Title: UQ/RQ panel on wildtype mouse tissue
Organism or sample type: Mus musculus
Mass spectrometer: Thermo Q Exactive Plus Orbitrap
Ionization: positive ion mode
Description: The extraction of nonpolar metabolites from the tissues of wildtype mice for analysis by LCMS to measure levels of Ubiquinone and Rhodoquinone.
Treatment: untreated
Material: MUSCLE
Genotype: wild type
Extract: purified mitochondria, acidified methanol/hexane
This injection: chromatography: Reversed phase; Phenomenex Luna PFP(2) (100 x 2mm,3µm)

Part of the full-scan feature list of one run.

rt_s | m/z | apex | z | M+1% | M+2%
80 | 645.467 | 2.1e4 | 2 | 67 | -
80 | 788.629 | 4.4e4 | - | - | -
81 | 809.586 | 1.4e4 | - | - | -
81 | 736.571 | 1.3e4 | - | - | -
81 | 623.452 | 1.2e4 | - | - | -
82 | 763.611 | 1.6e4 | - | - | -
82 | 623.445 | 1.7e4 | - | - | -
82 | 623.955 | 1.5e4 | - | - | -
82 | 651.123 | 1.4e4 | - | - | -
82 | 950.704 | 1.2e4 | 1 | 52 | -
83 | 722.502 | 1.7e4 | - | - | -
83 | 651.549 | 1.5e4 | - | - | -
83 | 816.709 | 1.7e4 | - | - | -
84 | 787.590 | 1.3e4 | - | - | -
84 | 636.448 | 1.7e4 | - | - | -
84 | 601.439 | 1.8e4 | 2 | 73 | -
84 | 636.781 | 1.4e4 | 3 | 63 | -
85 | 907.678 | 1.7e4 | 1 | 43 | -
85 | 622.440 | 1.2e4 | - | - | -
85 | 906.677 | 2.8e4 | - | - | -
85 | 720.564 | 1.6e4 | - | - | -
85 | 763.602 | 1.3e4 | - | - | -
86 | 622.106 | 1.7e4 | - | - | -
86 | 621.770 | 1.7e4 | - | - | -
86 | 846.621 | 1.9e4 | - | - | -
87 | 837.541 | 2.1e4 | - | - | -
87 | 863.655 | 2.4e4 | - | - | -
87 | 607.095 | 2.3e4 | 3 | 111 | -
87 | 787.594 | 1.3e4 | - | - | -
88 | 862.647 | 5.2e4 | - | - | -
88 | 814.541 | 3.2e4 | - | - | -
88 | 795.563 | 1.4e4 | - | - | -
88 | 736.574 | 1.3e4 | - | - | -
88 | 630.506 | 3.3e4 | - | - | -
89 | 816.708 | 1.6e4 | - | - | -
89 | 752.527 | 1.2e4 | - | - | -
91 | 820.623 | 1.3e4 | - | - | -
92 | 787.595 | 1.6e4 | - | - | -
93 | 775.599 | 4.2e4 | - | - | -
93 | 776.589 | 1.9e4 | - | - | -
94 | 816.700 | 1.6e4 | - | - | -
94 | 720.560 | 1.4e4 | - | - | -
95 | 846.619 | 2.0e4 | 1 | 53 | -
95 | 813.550 | 2.4e4 | - | - | -
95 | 814.076 | 1.4e4 | - | - | -
96 | 718.547 | 1.5e4 | - | - | -
96 | 752.534 | 1.3e4 | 1 | 50 | -
96 | 840.564 | 1.4e4 | - | - | -
98 | 791.563 | 4.9e4 | 2 | 49 | -
98 | 763.612 | 1.4e4 | - | - | -
98 | 736.575 | 1.3e4 | - | - | -
98 | 720.563 | 1.4e4 | - | - | -
99 | 718.554 | 1.6e4 | - | - | -
99 | 628.515 | 1.4e4 | - | - | -
99 | 688.527 | 1.3e4 | - | - | -
99 | 770.049 | 2.6e4 | 2 | 62 | -
99 | 763.609 | 1.9e4 | - | - | -
99 | 746.582 | 1.4e4 | - | - | -
99 | 770.555 | 1.9e4 | - | - | -
100 | 747.513 | 2.0e4 | - | - | -
100 | 748.533 | 1.4e4 | - | - | -
100 | 769.554 | 4.3e4 | - | - | -
100 | 718.553 | 1.6e4 | - | - | -
100 | 759.574 | 1.6e4 | - | - | -
100 | 787.595 | 1.4e4 | - | - | -
101 | 748.036 | 2.7e4 | - | - | -
101 | 748.527 | 2.3e4 | - | - | -
102 | 810.596 | 1.6e4 | - | - | -
102 | 816.713 | 1.5e4 | - | - | -
102 | 813.534 | 1.4e4 | - | - | -
102 | 747.526 | 4.0e4 | - | - | -
103 | 651.536 | 1.6e4 | - | - | -
103 | 740.545 | 1.7e4 | - | - | -
104 | 795.564 | 1.2e4 | - | - | -
104 | 725.522 | 3.8e4 | 1 | 46 | -
104 | 736.576 | 1.4e4 | - | - | -
105 | 726.023 | 3.0e4 | 2 | 59 | -
105 | 787.596 | 1.2e4 | - | - | -
105 | 709.512 | 1.8e4 | - | - | -
105 | 840.569 | 1.6e4 | - | - | -
105 | 636.324 | 1.3e4 | - | - | -
106 | 787.613 | 1.3e4 | - | - | -
106 | 628.517 | 1.4e4 | - | - | -
106 | 854.580 | 1.4e4 | - | - | -
106 | 832.598 | 1.4e4 | - | - | -
107 | 703.509 | 3.8e4 | 2 | 66 | -
107 | 814.533 | 2.0e4 | - | - | -
107 | 748.533 | 1.3e4 | - | - | -
107 | 876.594 | 1.2e4 | 2 | 106 | -
108 | 832.590 | 1.7e4 | - | - | -
108 | 761.219 | 1.4e4 | - | - | -
109 | 600.490 | 1.6e4 | - | - | -
109 | 854.574 | 1.8e4 | - | - | -
109 | 644.497 | 1.4e4 | - | - | -
109 | 628.519 | 1.3e4 | - | - | -
109 | 681.492 | 4.6e4 | 2 | 56 | -
109 | 840.559 | 1.4e4 | - | - | -
110 | 670.512 | 1.3e4 | 1 | 43 | -
110 | 833.582 | 1.3e4 | - | - | -
111 | 855.078 | 1.4e4 | - | - | -
